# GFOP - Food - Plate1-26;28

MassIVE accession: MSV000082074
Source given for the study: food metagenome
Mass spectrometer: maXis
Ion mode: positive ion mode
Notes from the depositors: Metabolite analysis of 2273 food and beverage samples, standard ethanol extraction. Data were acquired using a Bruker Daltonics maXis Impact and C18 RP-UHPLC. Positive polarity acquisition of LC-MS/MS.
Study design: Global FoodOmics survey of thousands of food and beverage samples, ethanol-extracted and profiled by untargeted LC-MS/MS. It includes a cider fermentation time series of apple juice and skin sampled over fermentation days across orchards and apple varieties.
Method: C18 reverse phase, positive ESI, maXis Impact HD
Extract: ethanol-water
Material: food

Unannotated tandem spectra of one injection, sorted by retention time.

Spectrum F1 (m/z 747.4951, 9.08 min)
strong (>30%): 148.9957 599.5049 621.4849 745.4750 747.4956
medium (5-30%): 184.0731 195.0015 467.2542 600.5137 622.4911

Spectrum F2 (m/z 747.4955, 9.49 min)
strong (>30%): 148.9962 575.5027 621.4865 745.4766 747.4967
medium (5-30%): 195.0006 467.2507 576.5098 599.5078 622.4877

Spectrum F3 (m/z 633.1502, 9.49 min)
strong (>30%): 633.1495
medium (5-30%): 223.0651 299.0642 356.0704 357.0681
weak (<5%): 224.0663 225.0420 225.0608 285.0125 355.0702

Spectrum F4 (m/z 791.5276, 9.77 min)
strong (>30%): 184.0722 791.5266
medium (5-30%): 497.3102 789.5130
weak (<5%): 185.0760 467.4073 536.2953 603.5351 604.5320

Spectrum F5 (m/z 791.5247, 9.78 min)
strong (>30%): 184.0721 791.5297
medium (5-30%): 497.3094 498.3100 789.5162
weak (<5%): 185.0745 313.2748 535.2914 547.4767 603.5308

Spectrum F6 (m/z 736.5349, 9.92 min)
strong (>30%): 736.5330
weak (<5%): 184.0728 482.3040 575.5035 576.5041 599.4962 733.5364 734.5750

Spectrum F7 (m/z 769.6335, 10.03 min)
strong (>30%): 195.0014 769.6314
medium (5-30%): 184.0726 313.2683 519.4445 541.4228 547.4680 569.4531 575.5005 767.4738

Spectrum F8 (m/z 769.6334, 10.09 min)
strong (>30%): 195.0024 769.6337
medium (5-30%): 184.0706 489.3901 547.4692 569.4486 575.4996 767.4689
weak (<5%): 313.2739 519.4432

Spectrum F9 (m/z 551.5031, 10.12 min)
strong (>30%): 282.2780 296.2590 551.5038
medium (5-30%): 95.0853 313.2870

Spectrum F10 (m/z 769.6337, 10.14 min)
strong (>30%): 769.6321
medium (5-30%): 184.0732 194.9998 198.9725 467.4082 489.3906 547.4661 569.4520 575.5009 767.4952

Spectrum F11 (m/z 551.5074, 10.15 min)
strong (>30%): 282.2771 551.5042
medium (5-30%): 109.0990 123.0396 123.1177 239.2337 295.2742 296.2587 313.2848

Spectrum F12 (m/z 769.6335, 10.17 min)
strong (>30%): 195.0008 769.6353
medium (5-30%): 184.0713 313.2704 467.4054 489.3923 541.4223 547.4697 575.4977 767.4803
